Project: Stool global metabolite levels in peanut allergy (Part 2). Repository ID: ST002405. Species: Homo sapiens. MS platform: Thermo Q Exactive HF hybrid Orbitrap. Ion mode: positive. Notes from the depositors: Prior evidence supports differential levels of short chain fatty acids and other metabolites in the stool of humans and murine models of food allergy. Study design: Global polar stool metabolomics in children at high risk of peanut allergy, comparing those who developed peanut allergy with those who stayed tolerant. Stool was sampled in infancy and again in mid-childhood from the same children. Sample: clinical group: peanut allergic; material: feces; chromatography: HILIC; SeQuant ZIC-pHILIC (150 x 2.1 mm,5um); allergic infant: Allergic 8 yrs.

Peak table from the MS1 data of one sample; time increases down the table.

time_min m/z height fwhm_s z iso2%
7.32 228.0969 3.2e5 20 - -
7.32 188.1284 1.7e5 12 - -
7.32 90.0919 1.4e5 18 - -
7.32 219.0986 1.4e5 21 - -
7.32 237.1244 1.3e5 30 - -
7.32 243.1353 1.2e5 21 - -
7.32 86.0609 1.1e5 9 - -
7.32 157.0977 1.1e5 10 - -
7.32 239.1372 1.1e5 21 - -
7.32 189.0194 1.0e5 4 - -
7.32 281.1106 9.9e4 20 - -
7.35 259.1278 6.7e5 20 1 -
7.35 228.0987 4.0e5 18 - -
7.35 239.0527 2.8e5 20 - -
7.35 240.1219 2.1e5 21 - -
7.35 85.0290 1.2e5 17 - -
7.35 286.1381 1.1e5 13 - -
7.35 238.1540 1.1e5 21 - -
7.35 293.1358 1.1e5 17 - -
7.37 240.1240 1.9e5 23 - -
7.37 199.0720 1.8e5 17 - -
7.37 214.0919 1.5e5 17 - -
7.37 179.0823 1.1e5 8 - -
7.37 290.1043 1.0e5 12 - -
7.40 146.9808 3.0e5 23 - -
7.40 261.0960 2.3e5 10 - -
7.40 111.0443 2.2e5 12 - -
7.40 282.1184 1.7e5 18 - -
7.40 186.1132 1.5e5 9 - -
7.40 281.1121 1.5e5 8 - -
7.40 234.0782 1.4e5 25 - -
7.40 239.1377 1.4e5 10 - -
7.40 246.1350 1.3e5 17 - -
7.40 102.0556 1.3e5 20 - -
7.40 273.6539 1.2e5 8 - -
7.40 188.1289 1.2e5 6 - -
7.40 164.0674 1.2e5 6 - -
7.40 228.0853 1.2e5 13 - -
7.40 265.1173 1.1e5 24 - -
7.40 156.0769 1.1e5 13 - -
7.40 206.0492 1.1e5 6 - -
7.40 142.0868 1.1e5 13 - -
7.40 139.0980 1.1e5 16 - -
7.40 296.1479 1.0e5 32 - -
7.42 256.1300 6.7e5 20 1 15
7.42 186.0869 3.7e5 8 - -
7.42 182.0675 2.9e5 10 - -
7.42 183.0773 1.9e5 8 - -
7.42 243.0987 1.7e5 20 - -
7.42 153.0410 1.5e5 13 - -
7.42 269.1424 1.5e5 8 - -
7.42 282.1207 1.4e5 15 - -
7.42 277.1173 1.2e5 17 - -
7.42 102.0919 1.2e5 13 - -
7.42 170.0815 1.1e5 18 - -
7.42 128.0708 1.1e5 41 - -
7.42 258.0958 1.1e5 18 - -
7.42 139.0224 1.0e5 11 - -
7.44 132.1295 4.0e5 8 - -
7.44 272.1135 1.7e5 16 - -
7.44 256.1373 1.7e5 22 - -
7.44 209.0909 1.4e5 10 - -
7.44 142.0499 9.9e4 11 - -
7.44 207.1047 9.8e4 13 - -
7.46 256.1282 6.7e5 21 1 -
7.46 198.0872 5.4e5 7 - -
7.46 126.0666 3.6e5 16 - -
7.46 177.0955 3.0e5 13 - -
7.46 119.0166 2.9e5 23 - -
7.46 254.1121 1.8e5 7 - -
7.46 261.0930 1.6e5 14 - -
7.46 247.1468 1.5e5 17 - -
7.46 296.1504 1.2e5 14 - -
7.46 234.0975 1.1e5 17 - -
7.46 235.1101 1.1e5 16 - -
7.46 241.1558 1.1e5 9 - -
7.46 253.1534 1.0e5 30 - -
7.46 162.1124 1.0e5 8 - -
7.46 306.1908 9.8e4 4 - -
7.49 298.1301 1.7e5 13 - -
7.49 221.0910 1.4e5 19 - -
7.49 178.1074 1.1e5 6 - -
7.51 168.0658 3.2e5 23 - -
7.51 117.0551 2.8e5 9 - -
7.51 182.0677 2.6e5 7 - -
7.51 218.1575 2.2e5 20 - -
7.51 217.0969 1.5e5 19 - -
7.51 228.1418 1.2e5 39 - -
7.51 144.0708 1.2e5 18 - -
7.51 196.0608 1.1e5 7 - -
7.53 244.1304 3.3e5 19 - -
7.53 248.1116 2.5e5 22 - -
7.53 162.0587 2.5e5 25 - -
7.53 173.0813 2.4e5 15 - -
7.53 248.1141 2.2e5 23 - -
7.53 307.1876 1.9e5 13 - -
7.53 189.0953 1.7e5 15 - -
7.53 247.1494 1.7e5 7 - -
7.53 253.1553 1.4e5 9 - -
7.53 279.1448 1.4e5 18 - -
7.53 221.0931 1.1e5 15 - -
7.56 171.1132 4.7e5 43 - -
7.56 270.1461 3.5e5 20 - -
7.56 268.1200 2.9e5 17 - -
7.56 244.1283 2.8e5 14 - -
7.56 217.0982 2.6e5 11 - -
7.56 198.0768 2.1e5 27 - -
7.56 300.1563 1.9e5 14 - -
7.56 273.6560 1.9e5 8 - -
7.56 360.2113 1.9e5 14 - -
7.56 307.1850 1.6e5 14 - -
7.56 381.1856 1.6e5 14 - -
7.56 370.2057 1.4e5 31 - -
7.56 275.1238 1.3e5 25 - -
7.56 227.1285 1.1e5 14 - -
7.59 300.3386 5.4e5 14 - -
7.59 132.0841 5.1e5 24 - -
7.59 376.2320 4.0e5 15 1 -
7.59 268.1224 3.0e5 15 - -
7.59 152.1285 2.2e5 19 - -
7.59 303.1561 2.0e5 36 - -
7.59 100.0762 1.4e5 16 - -
7.61 312.1097 6.1e5 18 - -
7.61 312.1126 5.9e5 20 - -
7.61 132.0467 4.8e5 16 - -
7.61 190.1081 4.2e5 22 - -
7.61 270.1436 3.4e5 36 - -
7.61 86.1114 3.4e5 14 - -
7.61 133.1330 3.1e5 40 - -
7.61 263.1950 2.4e5 17 - -
7.61 209.1287 1.7e5 9 - -
7.61 300.1539 1.6e5 13 - -
7.64 92.1107 5.8e5 13 - -
7.64 337.1955 4.3e5 14 - -
7.64 200.1038 4.1e5 14 - -
7.64 131.7700 3.4e5 33 - -
7.64 199.0907 3.2e5 16 - -
7.64 132.4354 2.9e5 30 - -
7.64 132.1223 2.9e5 23 - -
7.64 263.1976 2.3e5 12 - -
7.64 279.1353 2.0e5 21 - -
7.64 197.0923 1.8e5 11 - -
7.64 281.0997 1.6e5 15 - -
7.64 132.1402 1.6e5 27 - -
7.64 332.2057 1.6e5 10 - -
7.64 276.1566 1.5e5 14 - -
7.64 303.1538 1.2e5 12 - -
7.66 426.2143 6.8e5 11 1 -
7.66 609.2114 6.2e5 10 - -
7.66 277.1100 6.0e5 13 - -
7.66 168.0661 5.4e5 13 - -
7.66 132.1268 3.5e5 20 - -
7.66 200.1021 3.0e5 14 - -
7.66 317.1019 2.7e5 13 - -
7.66 207.0792 2.0e5 19 - -
7.66 374.2175 1.5e5 20 - -
7.66 294.0272 1.4e5 11 - -
7.66 110.0717 1.4e5 6 - -
7.66 340.1046 1.0e5 10 - -
7.69 132.0863 5.0e5 26 - -
7.69 132.1194 3.5e5 18 - -
7.69 265.0853 2.0e5 10 - -
7.69 480.2179 2.0e5 15 - -
7.69 181.0977 1.7e5 16 - -
7.69 378.2480 1.6e5 13 - -
7.72 215.1036 6.6e5 18 - -
7.72 132.1567 6.5e5 19 - -
7.72 139.0179 4.8e5 26 - -
7.72 204.1238 4.2e5 11 - -
7.72 232.1283 4.1e5 22 - -
7.72 189.1231 4.1e5 7 - -
7.72 207.0807 3.5e5 16 - -
7.72 376.2351 2.4e5 16 - -
7.72 213.0874 2.2e5 8 - -
7.72 171.1494 2.1e5 14 - -
7.72 229.1188 2.0e5 8 - -
7.72 254.1035 1.7e5 22 - -
7.72 101.0603 1.6e5 10 - -
7.72 354.2832 1.6e5 11 - -
7.72 107.8715 1.3e5 13 - -
7.72 227.1027 1.0e5 22 - -
7.74 144.0660 4.6e5 16 - -
7.74 232.1304 3.7e5 28 - -
7.74 260.1487 2.3e5 7 - -
7.74 132.0648 1.9e5 32 - -
7.77 135.1017 5.6e5 85 - -
7.77 215.1019 5.6e5 19 - -
7.77 146.0812 5.1e5 13 - -
7.77 162.1125 4.7e5 11 - -
7.77 122.0714 4.5e5 8 - -
7.77 227.1097 3.7e5 13 - -
7.77 174.0955 3.3e5 8 - -
7.77 148.0429 3.2e5 12 - -
7.77 220.1167 3.2e5 30 - -
7.77 219.1327 2.6e5 11 - -
7.77 523.1542 2.6e5 7 - -
7.77 141.1261 2.6e5 8 - -
7.77 267.0965 2.4e5 13 - -
7.77 281.1414 2.3e5 7 - -
7.77 261.1446 2.2e5 8 - -
7.77 218.1020 2.2e5 8 - -
7.77 269.0869 2.0e5 23 - -
7.77 201.0865 1.7e5 15 - -
7.77 131.6292 1.4e5 24 - -
7.77 131.6420 1.1e5 32 - -
7.80 340.1601 6.6e5 18 1 -
7.80 174.1129 5.5e5 11 - -
7.80 140.6684 4.7e5 8 - -
7.80 141.4647 4.2e5 10 - -
7.80 289.1376 3.5e5 15 - -
7.80 218.1222 3.3e5 19 - -
7.80 219.1348 2.3e5 10 - -
7.80 84.0450 2.3e5 10 - -
7.80 187.0793 1.8e5 16 - -
7.80 272.1118 1.6e5 15 - -
7.80 123.0309 1.6e5 10 - -
7.80 107.8659 1.3e5 11 - -
7.83 226.0679 6.4e5 16 - -
7.83 141.0833 3.2e5 8 - -
7.83 182.0931 2.4e5 22 - -
7.83 259.1757 1.9e5 12 - -
7.83 266.1734 1.7e5 11 - -
7.83 437.0929 1.6e5 5 - -
7.85 308.1354 5.6e5 18 1 -
7.85 206.1033 5.6e5 8 - -
7.85 174.0766 5.3e5 15 - -
7.85 141.0054 3.3e5 10 - -
7.85 130.0598 2.6e5 16 - -
7.85 182.0920 2.6e5 13 - -
7.85 142.0862 2.1e5 21 - -
7.85 228.0497 2.0e5 12 - -
7.85 155.0815 2.0e5 11 - -
7.85 123.0799 9.9e4 8 - -
7.88 308.1326 6.3e5 18 1 -
7.88 174.0764 5.5e5 18 - -
7.88 326.1794 5.3e5 32 1 -
7.88 104.0711 4.4e5 18 - -
7.88 167.0819 4.2e5 16 - -
7.88 213.0989 3.5e5 21 - -
7.88 122.0719 3.3e5 11 - -
7.88 164.0920 3.1e5 20 - -
7.88 211.1072 3.0e5 7 - -
7.88 270.1460 3.0e5 13 - -
7.88 206.0454 2.9e5 15 - -
7.88 208.1166 2.0e5 12 - -
7.88 266.1765 1.9e5 8 - -
7.88 74.0971 1.7e5 10 - -
7.88 199.1077 1.7e5 10 - -
7.88 291.0999 1.7e5 13 - -
7.88 216.0865 1.7e5 13 - -
7.88 132.0675 1.5e5 45 - -
7.88 289.1204 1.4e5 13 - -
7.88 258.2057 1.3e5 18 - -
7.90 271.1302 4.3e5 18 - -
7.90 186.0602 2.7e5 7 - -
7.90 336.1827 2.3e5 13 - -
7.90 225.0847 1.6e5 17 - -
7.94 132.1175 4.7e5 45 - -
7.94 186.0769 4.7e5 8 - -
7.94 205.0897 4.6e5 18 - -
7.94 86.1117 4.1e5 10 - -
7.94 130.1135 2.8e5 10 - -
7.94 230.1034 2.5e5 10 - -
7.94 230.1019 1.8e5 21 - -
7.94 299.1228 1.6e5 20 - -
7.94 214.0915 1.5e5 24 - -
7.94 123.0408 1.5e5 29 - -
7.97 159.0768 6.0e5 16 - -
7.97 271.1273 4.7e5 15 - -
7.97 131.7432 3.8e5 17 - -
7.97 254.1316 2.6e5 10 - -
7.97 343.1883 2.3e5 10 - -
7.97 285.0845 1.5e5 11 - -
7.97 290.1693 1.5e5 10 - -
7.97 201.0876 1.3e5 20 - -
7.99 191.1032 3.9e5 10 - -
7.99 262.1272 2.8e5 33 - -
7.99 239.1014 2.7e5 26 - -
7.99 185.0678 2.6e5 10 - -
7.99 263.1950 2.6e5 12 - -
7.99 192.0697 2.5e5 9 - -
7.99 200.0925 2.0e5 17 - -
7.99 186.0604 1.9e5 6 - -
7.99 268.1029 1.8e5 6 - -
7.99 408.1637 1.8e5 16 - -
7.99 332.1799 1.7e5 16 - -
7.99 209.0901 1.7e5 18 - -
7.99 81.0534 1.6e5 8 - -
7.99 172.0607 1.3e5 25 - -
8.02 326.1826 4.8e5 27 - -
8.02 138.1159 4.3e5 22 - -
8.02 320.1800 3.7e5 9 - -
8.02 188.1115 3.5e5 20 - -
8.02 104.0711 2.9e5 24 - -
8.02 197.0906 2.8e5 6 - -
8.02 129.1023 2.1e5 13 - -
8.02 197.0887 1.8e5 11 - -
8.02 134.1022 1.5e5 11 - -
8.04 266.1010 4.9e5 21 - -
8.04 320.1828 3.5e5 16 - -
8.04 196.0975 3.4e5 19 - -
8.04 192.0686 2.8e5 22 - -
8.04 231.1694 2.3e5 16 - -
8.04 263.1979 2.0e5 16 - -
8.04 190.1083 1.7e5 6 - -
8.04 408.1674 1.7e5 14 - -
8.04 400.1818 1.6e5 8 - -
8.04 306.2014 1.6e5 11 - -
8.04 240.2068 1.0e5 37 - -
8.07 287.1250 6.2e5 25 1 -
8.07 86.1115 5.8e5 11 - -
8.07 173.1292 4.8e5 15 - -
8.07 114.0918 3.3e5 22 - -
8.07 397.1955 3.1e5 16 - -
8.07 522.2339 2.6e5 13 1 -
8.07 300.3374 1.9e5 20 - -
8.07 87.0940 1.8e5 9 - -
8.07 211.0698 1.7e5 6 - -
8.07 345.2494 1.7e5 11 - -
8.07 132.1956 1.6e5 11 - -
8.07 344.1802 1.5e5 9 - -
8.09 175.0716 6.4e5 8 - -
8.09 132.0476 6.0e5 22 - -
8.09 397.1988 3.2e5 14 - -
8.09 132.0836 3.0e5 6 - -
8.09 231.1718 2.7e5 8 - -
8.09 132.1208 2.6e5 16 - -
8.09 132.1365 1.8e5 11 - -
8.09 132.1417 1.8e5 19 - -
8.09 208.1188 1.7e5 19 - -
8.09 132.0633 1.6e5 13 - -
8.12 266.1036 5.6e5 12 - -
8.12 132.0866 5.4e5 16 - -
8.12 118.0641 5.1e5 11 - -
8.12 192.0876 2.7e5 5 - -
8.12 115.0758 2.0e5 8 - -
8.12 387.2115 2.0e5 14 - -
8.12 333.1138 1.9e5 11 - -
8.12 107.8685 1.3e5 24 - -
8.14 102.0554 5.3e5 6 - -
8.14 269.1125 4.4e5 15 1 -
8.14 174.1239 4.2e5 7 - -
8.14 233.1143 4.1e5 34 - -
8.14 132.0776 4.0e5 14 - -
8.14 248.1116 3.3e5 32 - -
8.14 281.1410 3.2e5 25 - -
8.14 262.1299 2.8e5 20 - -
8.14 148.0605 2.7e5 15 - -
8.14 183.0744 2.6e5 14 - -
8.14 192.0867 2.1e5 17 - -
8.14 189.1231 2.0e5 6 - -
8.14 409.2083 1.6e5 6 - -
8.17 233.1120 5.4e5 19 - -
8.17 250.1269 3.7e5 23 - -
8.17 140.0474 2.3e5 18 - -
8.17 318.1651 1.7e5 12 - -
8.17 117.7821 1.7e5 13 - -
8.20 72.0815 6.1e5 14 - -
8.20 303.1784 5.3e5 16 - -
8.20 156.0406 5.1e5 11 - -
8.20 269.1144 4.9e5 11 - -
8.20 434.2729 4.3e5 13 1 -
8.20 149.6224 4.3e5 13 - -
8.20 295.1383 4.2e5 14 - -
8.20 150.4966 3.9e5 10 - -
8.20 150.1247 3.7e5 14 - -
8.20 198.0767 3.6e5 17 - -
8.20 363.2103 3.0e5 9 - -
8.20 248.1140 2.9e5 12 - -
8.20 213.0879 2.5e5 6 - -
8.20 106.0490 1.9e5 6 - -
8.20 189.1242 1.8e5 8 - -
8.20 203.1432 1.2e5 11 - -
8.22 139.0796 4.0e5 14 - -
8.22 121.0401 3.5e5 8 - -
8.22 87.0269 3.4e5 8 - -
8.22 205.1497 3.1e5 17 - -
8.22 295.1414 3.1e5 15 - -
8.22 303.1531 3.0e5 19 - -
8.22 146.0604 2.6e5 8 - -
8.22 161.1290 1.8e5 13 - -
8.22 133.0593 1.7e5 14 - -
8.22 86.3570 1.6e5 17 - -
8.22 292.1371 1.6e5 18 - -
8.22 206.0945 1.1e5 9 - -
8.25 226.0177 3.9e5 13 - -
8.25 114.0557 3.6e5 17 - -
8.25 150.0372 3.3e5 17 - -
8.25 149.9916 3.1e5 16 - -
8.25 452.2290 3.1e5 11 - -
8.25 133.0498 2.8e5 8 - -
8.25 147.0767 2.5e5 14 - -
8.25 319.1485 2.5e5 16 - -
8.25 174.0764 2.4e5 6 - -
8.25 106.0493 2.4e5 8 - -
8.25 109.0638 2.1e5 6 - -
8.25 267.1576 1.9e5 11 - -
8.25 70.0659 1.9e5 9 - -
8.25 149.6565 1.8e5 16 - -
8.25 231.0970 1.5e5 10 - -
